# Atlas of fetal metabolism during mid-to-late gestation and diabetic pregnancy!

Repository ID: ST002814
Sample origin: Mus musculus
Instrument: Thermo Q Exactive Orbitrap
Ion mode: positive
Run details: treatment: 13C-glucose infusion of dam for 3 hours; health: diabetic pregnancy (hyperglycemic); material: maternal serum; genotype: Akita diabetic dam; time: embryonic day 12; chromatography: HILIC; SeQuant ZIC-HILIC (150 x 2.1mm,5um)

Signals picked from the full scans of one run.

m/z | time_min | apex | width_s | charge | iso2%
172.1690 | 21.01 | 3.9e3 | 22 | - | -
268.1029 | 21.01 | 3.4e3 | 39 | - | -
178.9682 | 21.07 | 2.3e4 | 266 | - | -
234.9662 | 21.07 | 3.5e3 | 29 | - | -
418.8914 | 21.12 | 4.7e4 | 282 | - | -
212.0630 | 21.12 | 3.3e4 | 14 | - | -
538.8372 | 21.12 | 1.4e4 | 258 | - | -
257.9664 | 21.12 | 1.2e4 | 272 | - | -
271.1423 | 21.12 | 1.0e4 | 67 | - | -
471.8816 | 21.12 | 8.3e3 | 244 | - | -
224.1276 | 21.12 | 5.2e3 | 312 | - | -
253.9662 | 21.12 | 5.1e3 | 245 | - | -
359.9167 | 21.12 | 4.5e3 | 130 | - | -
288.1946 | 21.18 | 5.0e3 | 103 | - | -
196.9663 | 21.24 | 1.9e4 | 276 | - | -
222.9454 | 21.24 | 1.3e4 | 280 | - | -
271.0893 | 21.24 | 5.7e3 | 194 | - | -
297.9246 | 21.24 | 4.5e3 | 224 | - | -
240.9177 | 21.24 | 4.4e3 | 60 | - | -
161.0918 | 21.24 | 4.1e3 | 32 | - | -
294.0547 | 21.24 | 3.5e3 | 25 | - | -
215.0154 | 21.30 | 1.4e4 | 306 | - | -
419.8910 | 21.30 | 8.0e3 | 269 | - | -
355.9448 | 21.30 | 6.2e3 | 244 | - | -
511.9000 | 21.30 | 6.0e3 | 190 | - | -
212.0593 | 21.36 | 3.7e4 | 49 | - | -
171.0876 | 21.36 | 5.4e3 | 35 | - | -
376.9000 | 21.36 | 4.2e3 | 28 | - | -
95.0606 | 21.36 | 4.2e3 | 36 | - | -
212.1307 | 21.41 | 2.2e4 | 17 | - | -
180.0023 | 21.41 | 1.3e4 | 255 | - | -
252.9899 | 21.48 | 6.2e3 | 212 | - | -
118.1202 | 21.48 | 5.5e3 | 155 | - | -
453.8800 | 21.48 | 4.5e3 | 67 | - | -
101.0598 | 21.48 | 3.8e3 | 42 | - | -
378.8990 | 21.53 | 3.8e4 | 275 | - | -
212.0149 | 21.53 | 3.1e4 | 14 | - | -
212.1789 | 21.53 | 3.0e4 | 31 | - | -
142.0052 | 21.53 | 2.8e4 | 287 | - | -
572.8242 | 21.53 | 8.0e3 | 261 | - | -
223.9792 | 21.53 | 7.7e3 | 273 | - | -
253.1790 | 21.53 | 6.1e3 | 288 | - | -
210.0606 | 21.53 | 6.0e3 | 266 | - | -
299.9557 | 21.53 | 5.1e3 | 248 | - | -
141.0654 | 21.53 | 4.3e3 | 67 | - | -
239.1481 | 21.53 | 4.3e3 | 49 | - | -
300.2002 | 21.53 | 3.9e3 | 42 | - | -
234.0893 | 21.53 | 3.4e3 | 28 | - | -
351.9359 | 21.59 | 7.3e4 | 271 | - | -
198.0004 | 21.59 | 5.2e4 | 294 | - | -
212.1759 | 21.59 | 4.4e4 | 105 | - | -
300.9218 | 21.59 | 2.1e4 | 287 | - | -
212.1371 | 21.59 | 1.0e4 | 106 | - | -
466.9261 | 21.59 | 5.3e3 | 173 | - | -
145.0491 | 21.59 | 5.1e3 | 144 | - | -
176.9610 | 21.59 | 4.3e3 | 137 | - | -
242.9061 | 21.59 | 4.1e3 | 35 | - | -
181.1215 | 21.59 | 3.2e3 | 35 | - | -
273.9590 | 21.65 | 1.1e5 | 279 | - | -
251.9772 | 21.65 | 4.1e4 | 276 | - | -
188.1751 | 21.65 | 3.3e4 | 106 | - | -
294.0239 | 21.65 | 1.6e4 | 265 | - | -
212.1148 | 21.65 | 1.3e4 | 21 | - | -
212.0730 | 21.65 | 1.1e4 | 117 | - | -
212.0777 | 21.65 | 8.6e3 | 273 | - | -
195.9823 | 21.70 | 5.4e4 | 284 | - | -
212.0105 | 21.70 | 3.2e4 | 56 | - | -
145.0184 | 21.70 | 2.3e4 | 333 | - | -
120.0235 | 21.70 | 2.0e4 | 319 | - | -
156.0023 | 21.70 | 1.8e4 | 251 | - | -
256.9825 | 21.70 | 1.3e4 | 282 | - | -
348.9768 | 21.70 | 7.2e3 | 254 | - | -
308.9984 | 21.70 | 7.2e3 | 237 | - | -
212.0686 | 21.70 | 5.8e3 | 49 | - | -
264.1582 | 21.70 | 5.2e3 | 291 | - | -
91.0539 | 21.70 | 4.4e3 | 28 | - | -
232.1177 | 21.70 | 4.1e3 | 49 | - | -
257.1523 | 21.77 | 6.5e4 | 286 | - | -
284.1956 | 21.77 | 3.5e4 | 328 | 1 | -
260.9422 | 21.77 | 8.7e3 | 223 | - | -
81.0174 | 21.77 | 7.4e3 | 323 | - | -
138.0701 | 21.77 | 6.8e3 | 288 | - | -
186.1063 | 21.77 | 5.9e3 | 295 | - | -
119.0854 | 21.77 | 4.1e3 | 102 | - | -
498.8455 | 21.77 | 4.1e3 | 116 | - | -
139.0750 | 21.77 | 3.8e3 | 35 | - | -
221.9788 | 21.82 | 4.5e3 | 162 | - | -
460.8601 | 21.82 | 4.2e3 | 42 | - | -
96.0238 | 21.88 | 5.0e3 | 102 | - | -
216.0471 | 21.94 | 2.1e4 | 269 | - | -
164.0241 | 21.94 | 5.9e3 | 172 | - | -
188.0240 | 21.94 | 5.7e3 | 105 | - | -
226.0969 | 21.94 | 5.6e3 | 309 | - | -
416.9207 | 21.94 | 4.5e3 | 35 | - | -
212.0146 | 22.00 | 2.9e4 | 45 | - | -
202.1065 | 22.00 | 5.6e3 | 312 | - | -
275.9923 | 22.00 | 5.1e3 | 212 | - | -
197.1528 | 22.00 | 3.8e3 | 49 | - | -
212.0627 | 22.06 | 3.7e4 | 25 | - | -
212.1299 | 22.06 | 3.2e4 | 21 | - | -
212.1027 | 22.06 | 2.4e4 | 94 | - | -
275.9558 | 22.06 | 8.1e3 | 262 | - | -
462.8807 | 22.06 | 7.9e3 | 262 | - | -
112.0757 | 22.06 | 5.3e3 | 316 | - | -
284.2935 | 22.06 | 4.5e3 | 69 | - | -
234.9663 | 22.06 | 3.8e3 | 31 | - | -
183.1374 | 22.06 | 3.7e3 | 28 | - | -
233.9669 | 22.11 | 3.4e4 | 258 | - | -
95.0398 | 22.11 | 1.5e4 | 233 | - | -
162.0449 | 22.11 | 1.1e4 | 269 | - | -
215.1017 | 22.11 | 5.7e3 | 233 | - | -
220.1769 | 22.11 | 5.3e3 | 109 | - | -
187.0957 | 22.11 | 4.6e3 | 73 | - | -
338.9063 | 22.11 | 3.9e3 | 42 | - | -
173.0164 | 22.17 | 4.8e4 | 258 | - | -
195.9766 | 22.17 | 2.4e4 | 197 | - | -
200.9315 | 22.17 | 1.3e4 | 186 | - | -
282.9241 | 22.17 | 1.1e4 | 259 | - | -
277.9683 | 22.17 | 8.4e3 | 237 | - | -
251.9924 | 22.17 | 7.9e3 | 247 | - | -
437.8941 | 22.17 | 7.3e3 | 248 | - | -
212.1219 | 22.17 | 7.3e3 | 21 | - | -
118.0724 | 22.17 | 4.4e3 | 21 | - | -
95.0606 | 22.17 | 4.2e3 | 38 | - | -
394.8732 | 22.17 | 4.1e3 | 59 | - | -
250.8908 | 22.17 | 3.8e3 | 18 | - | -
119.0395 | 22.23 | 1.4e5 | 316 | - | -
197.0163 | 22.23 | 1.3e5 | 287 | - | -
250.9932 | 22.23 | 8.5e4 | 261 | - | -
174.0004 | 22.23 | 5.0e4 | 269 | - | -
274.9930 | 22.23 | 4.9e4 | 272 | - | -
212.0593 | 22.23 | 3.7e4 | 34 | - | -
274.9429 | 22.23 | 3.4e4 | 279 | - | -
102.0551 | 22.23 | 2.7e4 | 373 | - | -
121.0187 | 22.23 | 2.7e4 | 269 | - | -
163.0289 | 22.23 | 2.4e4 | 309 | - | -
277.9564 | 22.23 | 2.3e4 | 272 | - | -
199.9795 | 22.23 | 1.6e4 | 266 | - | -
139.0290 | 22.23 | 1.4e4 | 241 | - | -
274.9584 | 22.23 | 1.3e4 | 272 | - | -
353.9336 | 22.23 | 7.1e3 | 265 | - | -
198.9426 | 22.23 | 6.2e3 | 233 | - | -
222.9132 | 22.23 | 6.1e3 | 129 | - | -
258.1558 | 22.23 | 6.1e3 | 213 | - | -
242.1570 | 22.23 | 6.0e3 | 302 | - | -
171.1719 | 22.23 | 5.9e3 | 122 | - | -
332.0522 | 22.23 | 5.2e3 | 202 | - | -
224.0748 | 22.23 | 5.1e3 | 80 | - | -
254.0626 | 22.23 | 5.1e3 | 172 | - | -
143.0698 | 22.23 | 4.7e3 | 233 | - | -
276.9898 | 22.23 | 4.3e3 | 69 | - | -
189.1225 | 22.23 | 4.3e3 | 60 | - | -
185.0916 | 22.23 | 3.9e3 | 35 | - | -
420.8891 | 22.23 | 3.8e3 | 25 | - | -
346.9805 | 22.29 | 6.5e4 | 257 | - | -
118.0055 | 22.29 | 7.4e3 | 277 | - | -
154.0858 | 22.29 | 4.2e3 | 63 | - | -
212.1343 | 22.35 | 8.8e3 | 42 | - | -
191.0269 | 22.35 | 7.1e3 | 179 | - | -
331.9428 | 22.35 | 6.5e3 | 248 | - | -
174.0128 | 22.41 | 1.2e4 | 241 | - | -
155.9897 | 22.41 | 1.1e4 | 272 | - | -
360.9008 | 22.41 | 9.1e3 | 259 | - | -
198.0160 | 22.41 | 6.5e3 | 252 | - | -
379.8983 | 22.41 | 6.0e3 | 233 | - | -
516.8555 | 22.41 | 5.8e3 | 226 | - | -
175.9895 | 22.41 | 4.1e3 | 14 | - | -
269.0036 | 22.46 | 3.4e4 | 193 | - | -
352.9700 | 22.46 | 1.1e4 | 254 | - | -
450.0088 | 22.46 | 9.7e3 | 265 | - | -
295.9659 | 22.46 | 5.8e3 | 90 | - | -
134.0806 | 22.46 | 4.7e3 | 87 | - | -
347.9799 | 22.52 | 1.1e4 | 225 | - | -
198.0966 | 22.58 | 1.4e4 | 311 | - | -
182.0284 | 22.58 | 8.0e3 | 164 | - | -
135.0664 | 22.63 | 1.9e4 | 299 | - | -
536.8608 | 22.63 | 1.2e4 | 268 | - | -
334.9597 | 22.63 | 7.0e3 | 261 | - | -
159.9952 | 22.63 | 6.9e3 | 276 | - | -
440.8733 | 22.63 | 6.9e3 | 280 | - | -
126.0548 | 22.63 | 6.6e3 | 284 | - | -
421.3202 | 22.63 | 5.8e3 | 280 | - | -
135.0801 | 22.63 | 5.6e3 | 319 | - | -
146.9251 | 22.63 | 5.4e3 | 31 | - | -
212.0860 | 22.69 | 3.7e4 | 299 | - | -
126.0524 | 22.69 | 1.7e4 | 281 | - | -
296.0503 | 22.69 | 1.4e4 | 44 | - | -
212.0522 | 22.69 | 1.2e4 | 64 | - | -
130.0496 | 22.69 | 1.1e4 | 288 | - | -
352.9365 | 22.69 | 9.9e3 | 265 | - | -
256.0580 | 22.75 | 5.1e4 | 296 | - | -
212.0112 | 22.75 | 3.7e4 | 58 | - | -
212.0327 | 22.75 | 2.2e4 | 296 | - | -
166.9745 | 22.75 | 1.7e4 | 303 | - | -
340.0400 | 22.75 | 1.0e4 | 47 | - | -
113.0597 | 22.75 | 7.0e3 | 323 | - | -
157.0855 | 22.75 | 6.1e3 | 316 | - | -
452.8787 | 22.80 | 3.1e4 | 246 | 1 | -
203.0521 | 22.80 | 9.3e3 | 306 | - | -
496.8682 | 22.80 | 7.2e3 | 250 | - | -
